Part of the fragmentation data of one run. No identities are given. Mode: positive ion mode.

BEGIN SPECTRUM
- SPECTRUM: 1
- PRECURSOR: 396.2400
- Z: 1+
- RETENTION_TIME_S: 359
M/Z	Intensity
85.0285	11
337.2042	33
355.2153	100
356.2204	12
373.2259	54
374.2300	6
378.2304	4
379.3136	10
396.2418	30
END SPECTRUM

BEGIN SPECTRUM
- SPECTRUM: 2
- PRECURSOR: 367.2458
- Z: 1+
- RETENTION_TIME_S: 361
M/Z	Intensity
62.0605	1
67.0545	1
81.0700	1
83.0855	1
91.0540	1
93.0702	1
95.0857	2
109.1012	1
121.1015	1
162.1365	1
231.0457	1
279.0482	1
327.0514	1
367.2456	100
END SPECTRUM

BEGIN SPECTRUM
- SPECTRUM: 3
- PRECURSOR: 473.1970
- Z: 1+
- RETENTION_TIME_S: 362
M/Z	Intensity
53.9229	4
119.9548	5
136.9308	9
154.9414	32
172.9521	24
203.1801	5
210.9677	20
228.9788	21
319.1952	42
337.2039	11
360.2178	5
455.1876	37
473.1968	100
END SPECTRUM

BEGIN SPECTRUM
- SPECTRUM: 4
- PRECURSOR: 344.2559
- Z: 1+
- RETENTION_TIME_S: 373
M/Z	Intensity
55.0547	1
57.0703	2
69.0701	3
81.0700	4
83.0855	4
84.9598	5
95.0855	3
97.1012	2
103.9249	2
105.0700	2
107.0854	2
109.1012	2
116.9836	2
121.1009	2
131.0537	2
159.0656	4
186.2216	2
232.1315	3
238.8725	2
256.8836	2
303.1723	2
344.2562	100
END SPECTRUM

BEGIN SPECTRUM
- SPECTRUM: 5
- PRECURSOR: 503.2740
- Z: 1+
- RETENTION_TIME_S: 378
M/Z	Intensity
467.2977	100
468.2985	11
503.2730	11
END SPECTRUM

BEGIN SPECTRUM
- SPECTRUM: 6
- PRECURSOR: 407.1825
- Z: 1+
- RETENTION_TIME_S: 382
M/Z	Intensity
81.0701	1
83.0855	1
95.0854	1
129.0525	1
141.9048	1
241.1476	1
323.1300	3
325.1447	19
326.1481	1
341.1440	1
343.1564	19
344.1592	1
357.1723	1
366.1716	8
371.9301	1
384.1603	3
404.0052	1
407.1829	100
END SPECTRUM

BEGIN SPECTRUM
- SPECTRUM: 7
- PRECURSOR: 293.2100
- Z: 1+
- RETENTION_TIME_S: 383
M/Z	Intensity
57.0704	12
67.0545	56
69.0702	20
71.0496	10
79.0544	16
81.0701	93
83.0856	17
93.0699	25
95.0492	15
95.0855	90
97.0647	7
104.1070	6
105.0698	6
107.0856	19
109.0642	10
109.1013	35
119.0855	11
121.1010	25
123.1165	22
131.0857	13
133.1012	13
135.1169	14
137.0960	13
137.1322	16
145.1011	7
147.1167	11
149.0961	11
159.1164	6
161.1326	7
163.1117	7
163.1484	7
173.1322	11
177.1269	7
243.2117	10
275.1999	23
293.2083	100
END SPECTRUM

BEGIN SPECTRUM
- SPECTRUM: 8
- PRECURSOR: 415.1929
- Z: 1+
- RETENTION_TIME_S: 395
M/Z	Intensity
56.9652	5
58.9026	3
95.0857	5
119.0855	100
120.0885	4
133.0852	4
136.9217	16
154.9323	33
172.9427	68
177.9484	6
190.9531	28
195.9584	9
213.9689	8
236.9535	4
256.9883	5
351.1475	33
357.1496	5
369.1623	46
374.1649	5
392.1772	9
END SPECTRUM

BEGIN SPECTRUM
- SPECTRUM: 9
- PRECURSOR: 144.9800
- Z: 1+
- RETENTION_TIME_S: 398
M/Z	Intensity
62.9294	22
103.9554	13
121.9660	100
122.0191	4
144.9820	21
END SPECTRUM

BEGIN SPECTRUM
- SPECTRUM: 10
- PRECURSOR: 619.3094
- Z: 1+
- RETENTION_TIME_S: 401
M/Z	Intensity
59.0497	1
79.9198	1
89.0595	3
133.0853	1
139.0361	1
142.9386	5
144.0716	1
228.0206	1
239.0857	2
265.1006	2
265.8255	1
283.1114	1
499.3600	16
500.3665	2
511.4073	1
619.3096	100
END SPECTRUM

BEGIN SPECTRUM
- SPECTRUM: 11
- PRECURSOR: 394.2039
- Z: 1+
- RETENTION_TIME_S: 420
M/Z	Intensity
72.9374	4
81.0701	3
95.0853	4
335.1870	3
349.1473	4
351.1610	25
352.1745	3
353.1772	100
354.1819	10
369.1730	8
371.1880	92
372.1913	9
385.2041	9
394.2034	57
END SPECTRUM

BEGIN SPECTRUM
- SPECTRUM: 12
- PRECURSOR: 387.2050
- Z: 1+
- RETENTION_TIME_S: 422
M/Z	Intensity
69.0702	3
112.9911	4
131.0017	4
267.1620	14
285.1733	100
286.1775	6
303.1838	46
304.1871	3
308.1895	21
326.2051	7
335.2181	3
341.1989	12
345.1469	7
345.2227	4
346.1413	26
347.1446	5
387.2065	11
END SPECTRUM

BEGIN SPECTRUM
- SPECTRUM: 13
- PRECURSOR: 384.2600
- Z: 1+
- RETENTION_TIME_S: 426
M/Z	Intensity
69.0704	5
81.0698	5
83.0856	4
84.9599	12
95.0857	9
109.1014	4
121.1011	4
135.1167	3
343.2198	31
344.1437	8
348.2874	100
349.2334	4
349.2915	14
361.2299	13
END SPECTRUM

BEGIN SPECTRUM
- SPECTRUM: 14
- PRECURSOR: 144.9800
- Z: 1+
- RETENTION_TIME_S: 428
M/Z	Intensity
62.9294	23
103.9555	16
121.9661	100
144.9821	18
END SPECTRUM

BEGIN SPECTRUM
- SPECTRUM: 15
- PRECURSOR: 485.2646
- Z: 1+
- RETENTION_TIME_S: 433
M/Z	Intensity
73.8934	3
85.8989	3
89.0595	3
123.0017	3
141.9948	3
449.2874	100
450.2925	8
485.2638	19
END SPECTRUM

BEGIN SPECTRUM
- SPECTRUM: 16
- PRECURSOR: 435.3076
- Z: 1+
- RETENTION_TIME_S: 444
M/Z	Intensity
70.9580	3
81.0701	4
351.1618	25
353.1769	100
354.1794	14
369.1732	8
371.1881	47
372.1936	4
385.2040	4
394.2035	43
412.1913	21
413.1886	5
435.3047	12
END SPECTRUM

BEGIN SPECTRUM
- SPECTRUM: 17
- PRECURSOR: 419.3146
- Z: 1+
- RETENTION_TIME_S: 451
M/Z	Intensity
319.1935	6
337.2046	100
338.2087	11
355.2156	42
356.2188	6
360.2211	3
378.2314	29
379.2354	4
419.3153	7
END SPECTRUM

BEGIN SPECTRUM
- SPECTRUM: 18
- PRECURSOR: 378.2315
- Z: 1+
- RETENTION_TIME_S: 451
M/Z	Intensity
81.0700	5
95.0854	6
319.1937	10
337.2048	100
337.2474	6
338.2078	9
355.2157	33
360.2209	4
378.2316	24
END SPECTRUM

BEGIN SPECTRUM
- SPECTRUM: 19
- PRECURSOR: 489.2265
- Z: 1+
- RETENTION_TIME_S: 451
M/Z	Intensity
105.0699	100
106.0733	6
119.0491	10
451.3029	6
END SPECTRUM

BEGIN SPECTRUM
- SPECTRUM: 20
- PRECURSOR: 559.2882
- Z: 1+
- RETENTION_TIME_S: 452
M/Z	Intensity
50.9011	1
59.0496	2
142.9386	11
211.1512	1
265.1055	1
318.8645	1
333.7277	1
399.4706	1
439.3403	11
440.3459	2
455.3380	1
462.9832	1
479.3339	2
505.5262	1
559.2887	100
END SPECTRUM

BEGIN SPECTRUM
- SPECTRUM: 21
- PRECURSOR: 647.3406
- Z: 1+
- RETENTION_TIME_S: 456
M/Z	Intensity
59.0496	10
83.9038	5
89.0594	10
214.9856	6
247.9906	7
443.4919	6
527.3909	12
647.3406	100
END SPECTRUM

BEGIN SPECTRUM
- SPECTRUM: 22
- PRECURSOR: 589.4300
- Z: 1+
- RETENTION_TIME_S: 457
M/Z	Intensity
55.9017	5
58.9002	5
59.0496	13
88.0661	6
133.0856	6
177.8689	7
333.1495	10
589.4308	100
END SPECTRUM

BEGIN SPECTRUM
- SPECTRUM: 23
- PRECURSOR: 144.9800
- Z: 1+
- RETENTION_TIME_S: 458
M/Z	Intensity
62.9294	23
103.9555	19
121.9661	100
144.9821	15
END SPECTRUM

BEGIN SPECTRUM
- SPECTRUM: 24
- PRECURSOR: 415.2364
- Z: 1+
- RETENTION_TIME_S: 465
M/Z	Intensity
119.0855	9
295.1939	26
313.2045	100
314.2071	9
327.2204	4
331.2159	26
336.2212	28
354.2339	5
369.2323	10
373.1786	13
374.1738	33
374.3008	9
376.3193	9
377.3199	4
415.2365	6
END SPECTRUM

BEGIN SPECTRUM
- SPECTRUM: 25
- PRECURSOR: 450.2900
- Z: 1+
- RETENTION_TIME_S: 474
M/Z	Intensity
81.0699	14
116.8446	7
190.7844	7
391.2519	28
409.2614	100
410.2584	9
427.2731	29
450.2840	12
END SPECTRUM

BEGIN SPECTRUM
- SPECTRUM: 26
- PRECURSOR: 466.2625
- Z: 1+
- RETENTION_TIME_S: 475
M/Z	Intensity
67.0547	66
73.0285	51
81.0701	100
83.0856	47
84.0279	39
95.0856	70
97.1012	86
109.1008	50
183.0639	69
209.7816	57
337.6926	51
448.3479	65
END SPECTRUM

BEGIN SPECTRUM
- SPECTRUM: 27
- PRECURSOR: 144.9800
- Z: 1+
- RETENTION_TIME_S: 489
M/Z	Intensity
62.9294	23
103.9555	21
121.9660	100
144.9821	14
END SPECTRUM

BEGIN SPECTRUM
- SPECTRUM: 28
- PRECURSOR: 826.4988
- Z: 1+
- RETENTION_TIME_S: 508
M/Z	Intensity
62.9822	6
88.9974	34
162.9070	11
329.2424	100
330.2452	8
429.1659	4
432.1913	19
446.1688	9
450.2016	3
476.2171	3
826.4963	12
END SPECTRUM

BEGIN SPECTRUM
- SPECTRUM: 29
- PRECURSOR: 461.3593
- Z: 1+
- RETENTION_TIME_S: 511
M/Z	Intensity
55.0182	6
67.0547	11
69.0702	7
83.0683	6
95.0854	15
109.1011	12
111.9924	6
173.9518	8
461.3609	100
END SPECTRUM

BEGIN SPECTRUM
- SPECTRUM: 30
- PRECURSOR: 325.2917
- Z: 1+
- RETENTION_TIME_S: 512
M/Z	Intensity
75.0263	57
93.0366	100
107.0523	7
116.0526	36
116.9717	4
233.9001	10
238.8790	4
243.8842	4
261.8944	14
284.2942	18
284.9095	6
325.2914	31
END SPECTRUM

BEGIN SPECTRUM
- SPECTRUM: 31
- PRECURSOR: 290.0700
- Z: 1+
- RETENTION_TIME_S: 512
M/Z	Intensity
57.0702	3
82.0022	3
101.9104	3
119.1028	3
121.9129	4
121.9660	4
125.9970	12
139.9226	4
150.9921	5
151.1233	4
163.0175	7
166.9699	6
167.0934	4
226.8972	4
232.8252	4
260.2242	4
265.0429	29
267.0583	100
268.0620	6
END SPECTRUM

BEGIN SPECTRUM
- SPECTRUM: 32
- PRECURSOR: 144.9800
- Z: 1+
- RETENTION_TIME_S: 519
M/Z	Intensity
62.9295	23
103.9555	24
121.9661	100
144.9821	13
END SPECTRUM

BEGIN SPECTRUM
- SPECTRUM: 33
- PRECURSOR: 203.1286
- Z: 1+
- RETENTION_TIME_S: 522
M/Z	Intensity
72.9373	8
113.9636	100
127.9793	3
131.9742	29
154.9901	31
END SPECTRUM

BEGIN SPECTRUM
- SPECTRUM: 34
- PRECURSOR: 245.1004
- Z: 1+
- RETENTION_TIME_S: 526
M/Z	Intensity
88.9766	7
119.0860	7
133.1013	14
162.1034	7
162.9062	8
163.0979	10
174.0749	8
217.1079	8
227.1220	7
245.0994	100
END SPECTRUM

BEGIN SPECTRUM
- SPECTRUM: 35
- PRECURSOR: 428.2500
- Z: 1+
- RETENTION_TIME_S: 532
M/Z	Intensity
55.0546	4
57.0707	3
64.9702	3
95.0853	3
103.9559	7
121.9661	100
144.9822	83
145.1010	3
162.9690	17
205.0292	7
219.0450	6
233.0600	7
287.1791	6
301.0714	4
359.0295	7
END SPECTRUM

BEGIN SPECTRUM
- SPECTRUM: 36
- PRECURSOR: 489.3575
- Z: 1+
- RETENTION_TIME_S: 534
M/Z	Intensity
57.0703	17
67.0545	67
69.0702	29
79.0544	40
81.0700	100
83.0857	26
91.0543	27
93.0699	64
95.0491	16
95.0854	93
97.0647	15
105.0698	41
107.0490	35
107.0853	45
109.1012	48
119.0857	43
121.1011	76
123.1167	22
131.0857	35
133.1012	45
135.1168	54
137.1325	17
145.1013	49
147.1164	40
149.0962	15
157.1014	21
159.1170	19
163.1115	55
173.1323	18
175.1115	17
187.1481	14
211.1328	30
227.1271	40
453.3373	31
471.3474	80
489.3543	93
END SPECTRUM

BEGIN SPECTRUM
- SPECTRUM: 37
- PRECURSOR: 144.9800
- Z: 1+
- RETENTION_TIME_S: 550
M/Z	Intensity
62.9294	21
103.9555	24
121.9660	100
144.9820	15
END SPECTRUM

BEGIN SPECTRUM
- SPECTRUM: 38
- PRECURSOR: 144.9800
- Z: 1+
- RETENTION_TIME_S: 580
M/Z	Intensity
62.9295	22
103.9555	15
121.9661	100
144.9821	21
END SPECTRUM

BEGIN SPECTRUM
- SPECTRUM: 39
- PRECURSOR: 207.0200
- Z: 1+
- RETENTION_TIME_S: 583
M/Z	Intensity
115.9640	100
116.9724	5
133.9746	21
156.9906	21
165.9909	7
184.0014	9
207.0174	5
END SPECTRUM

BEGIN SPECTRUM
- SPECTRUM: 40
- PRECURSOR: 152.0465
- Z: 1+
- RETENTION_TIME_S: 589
M/Z	Intensity
78.9989	7
88.0042	100
89.0019	21
95.0120	5
97.0095	29
98.0072	7
100.0143	8
109.0148	7
111.0201	95
112.0178	22
115.9639	19
116.9719	6
117.9594	4
133.9744	11
138.9800	10
END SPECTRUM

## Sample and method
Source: Mus musculus
Instrument: Q Exactive
Preparation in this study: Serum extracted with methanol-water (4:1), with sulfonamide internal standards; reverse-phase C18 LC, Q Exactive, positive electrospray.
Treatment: sleep deprivation
Material: serum
Method: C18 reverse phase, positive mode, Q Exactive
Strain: C57BL/6N
Extract: methanol-water (4:1)
Data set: ONR Primary - plasma
